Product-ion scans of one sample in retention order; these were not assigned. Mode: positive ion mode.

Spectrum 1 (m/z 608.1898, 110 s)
mz           Abund
365.105      100
266.074      87
134.032      18

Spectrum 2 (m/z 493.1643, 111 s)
mz           Abund
250.079      100
134.032      76
266.075      53
334.742      4
266.048      3
82.951       2
388.167      2

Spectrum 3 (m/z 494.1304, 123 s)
mz           Abund
136.062      100
163.039      75
332.098      74
286.093      51
494.129      38
115.075      26
334.689      11
155.106      9
83.050       8
151.111      4
402.927      4
466.006      4
293.853      3
85.933       3
97.871       3

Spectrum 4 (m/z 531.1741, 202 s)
mz           Abund
485.168      100
323.116      93
467.158      80
341.128      52
343.107      23
334.710      21
531.178      19
82.947       11
361.117      10
423.034      8
334.745      8
310.855      8
50.962       6

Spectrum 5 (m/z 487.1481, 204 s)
mz           Abund
441.142      100
423.133      29
459.153      22
279.091      20
219.018      14
487.146      13
405.123      12
179.034      11
334.705      9
321.100      9
297.100      8
303.089      8
237.026      7
334.665      7
317.120      5
291.074      4
316.921      4
78.871       4
231.151      4
330.305      4
99.068       3

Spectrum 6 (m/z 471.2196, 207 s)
mz           Abund
471.220      100
345.151      39
183.099      10
311.110      6
334.682      6
203.052      5
345.190      3
147.044      2
423.018      2
141.152      2
355.842      2
201.759      2
82.949       1

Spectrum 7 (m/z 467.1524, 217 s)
mz           Abund
467.152      100
351.105      14
409.147      4
449.178      4
86.097       2
305.136      2

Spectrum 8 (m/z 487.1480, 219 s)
mz           Abund
441.143      100
423.131      49
279.089      19
297.101      12
237.028      10
321.100      10
219.018      9
334.651      7
303.090      6
393.121      6
334.688      5
487.151      4
285.154      3
315.109      3
270.317      3

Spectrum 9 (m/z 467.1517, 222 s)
mz           Abund
467.146      100
449.178      18
305.136      8
287.126      2
409.146      1
341.120      1
351.106      1
155.021      1

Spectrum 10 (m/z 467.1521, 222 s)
mz           Abund
449.178      100
305.135      30
341.120      10
299.108      5
351.101      5
179.068      4
398.462      4

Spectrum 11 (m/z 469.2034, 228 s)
mz           Abund
469.210      100
193.083      41
299.110      22
355.137      3
232.070      3
341.119      2
203.053      2
451.193      2
343.135      2
438.148      2
259.078      1
289.140      1
334.659      1
291.155      1

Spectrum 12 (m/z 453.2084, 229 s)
mz           Abund
453.207      100
299.110      34
327.140      3
412.201      1

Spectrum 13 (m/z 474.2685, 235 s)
mz           Abund
167.070      100
143.106      90
231.138      61
249.148      27
175.075      10
125.096      8
163.075      8
69.071       7
311.113      5
86.097       5
107.086      4
137.060      3
151.075      3
428.165      3
189.090      3
243.122      2
71.050       2
165.091      2

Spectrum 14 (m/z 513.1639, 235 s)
mz           Abund
467.158      100
431.137      58
449.147      40
237.028      19
323.116      15
219.017      15
367.069      14
341.128      10
305.104      9
485.169      8
135.117      7
145.049      6
136.120      6
357.152      5
385.080      5
107.086      5
93.070       5
201.008      3
85.029       3
431.078      3
163.060      3
343.069      2
146.053      2
377.127      2
371.117      2
108.089      2

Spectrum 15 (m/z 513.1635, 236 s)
mz           Abund
467.158      100
431.137      76
219.017      43
449.147      42
237.028      40
323.116      40
305.105      26
367.069      21
341.128      17
385.081      9
357.151      8
135.117      7
136.120      5
485.170      4
343.107      4
201.007      4
389.126      4
343.069      3
359.118      3
107.086      3
241.038      3
513.157      3
413.124      3
287.096      3
145.017      3
319.086      3
377.130      3
93.070       3

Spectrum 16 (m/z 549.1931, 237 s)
mz           Abund
549.192      100
207.136      22
387.140      13
175.894      5
251.873      4
104.042      4
119.146      4

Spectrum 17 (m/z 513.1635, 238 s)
mz           Abund
449.147      100
305.106      65
467.159      52
431.138      19
237.027      15
323.115      15
219.017      14
287.095      11
319.085      9
343.106      7
359.116      7
334.668      5
485.166      4
136.120      3
396.343      3
328.120      3
346.834      3
149.100      3
85.029       3
201.006      3
503.127      3
347.989      2
71.946       2
87.878       2

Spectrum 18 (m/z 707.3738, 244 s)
mz           Abund
86.097       100
279.170      80
166.086      11
191.106      10
231.138      9
175.075      5
120.081      3
189.090      2

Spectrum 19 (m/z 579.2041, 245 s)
mz           Abund
579.202      100
417.152      17
382.122      10
219.062      10
220.070      8
475.433      6

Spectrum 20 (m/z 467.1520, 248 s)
mz           Abund
467.146      100
177.052      50
435.161      28
287.124      20
449.178      17
203.052      12
305.136      5
351.103      5
164.070      4
311.109      4
289.139      4
303.049      3
201.163      3
431.165      3
451.085      3
136.075      3
178.982      2
121.101      2
127.153      2
52.924       2

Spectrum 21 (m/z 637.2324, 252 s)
mz           Abund
181.049      100
343.101      32
127.039      17
109.028      7
325.092      4
99.044       4
115.075      4
199.060      3

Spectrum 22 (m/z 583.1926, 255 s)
mz           Abund
583.192      100
301.119      37
421.140      27
163.038      3
354.066      2
336.782      1
176.793      1
57.021       1

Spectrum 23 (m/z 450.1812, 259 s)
mz           Abund
450.181      100
352.108      73
351.104      28
185.041      2

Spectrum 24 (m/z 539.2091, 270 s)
mz           Abund
539.206      100
289.052      60
495.218      31
397.110      27
165.089      22
413.138      14
245.063      11
353.117      10
385.108      5
521.192      4
291.153      4
453.207      3
289.023      3
369.148      3
495.152      3
287.037      3
316.889      2
316.852      2
134.837      2
157.978      2

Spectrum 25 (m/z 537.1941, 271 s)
mz           Abund
537.191      100
519.183      80
475.193      52
493.202      35
271.131      29
433.181      9
271.041      6
451.191      6
501.170      6
289.139      5
457.181      4
299.059      4
300.062      4
167.054      4
86.097       3
227.052      3
189.074      2
261.856      2
399.378      2

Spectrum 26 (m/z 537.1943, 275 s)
mz           Abund
537.188      100
519.183      67
475.194      51
501.172      34
493.201      21
271.130      19
457.185      14
300.062      14
299.062      11
433.178      8
163.040      7
173.897      6
54.939       5
147.025      5

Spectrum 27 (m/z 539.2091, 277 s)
mz           Abund
539.206      100
385.110      44
495.218      39
341.121      34
289.054      21
413.141      15
397.108      7
453.210      5
299.112      4
165.088      4
533.889      4
245.061      3
356.433      3
132.840      3
179.858      3

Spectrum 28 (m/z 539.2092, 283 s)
mz           Abund
539.207      100
385.110      53
341.121      38
495.219      34
289.053      26
521.199      16
397.110      13
477.210      9
165.088      8
245.062      6
453.209      3
86.097       3
299.110      3
353.119      3
291.154      3
227.052      3
177.088      2
207.063      2
203.051      2
407.076      2
69.989       2
147.044      2
98.042       2
82.096       1

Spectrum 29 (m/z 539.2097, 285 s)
mz           Abund
539.207      100
385.110      72
341.120      57
495.219      47
521.197      31
477.209      12
299.107      8
273.145      6
453.206      6
289.052      5
435.191      3
137.058      3
341.082      3
494.785      3
328.405      3
147.044      3
282.120      3
74.095       2

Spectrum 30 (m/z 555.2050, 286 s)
mz           Abund
555.201      100
289.053      79
511.211      16
537.190      15
245.062      11
289.139      9
177.054      8
497.158      7
307.149      4
178.057      4
493.200      3
287.039      3
175.120      3
252.865      3
233.269      3
334.693      3
409.383      3
251.960      3
425.137      3
217.821      3
82.941       3
73.889       2

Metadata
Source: Thymus praecox
Mass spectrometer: Orbitrap Fusion
Study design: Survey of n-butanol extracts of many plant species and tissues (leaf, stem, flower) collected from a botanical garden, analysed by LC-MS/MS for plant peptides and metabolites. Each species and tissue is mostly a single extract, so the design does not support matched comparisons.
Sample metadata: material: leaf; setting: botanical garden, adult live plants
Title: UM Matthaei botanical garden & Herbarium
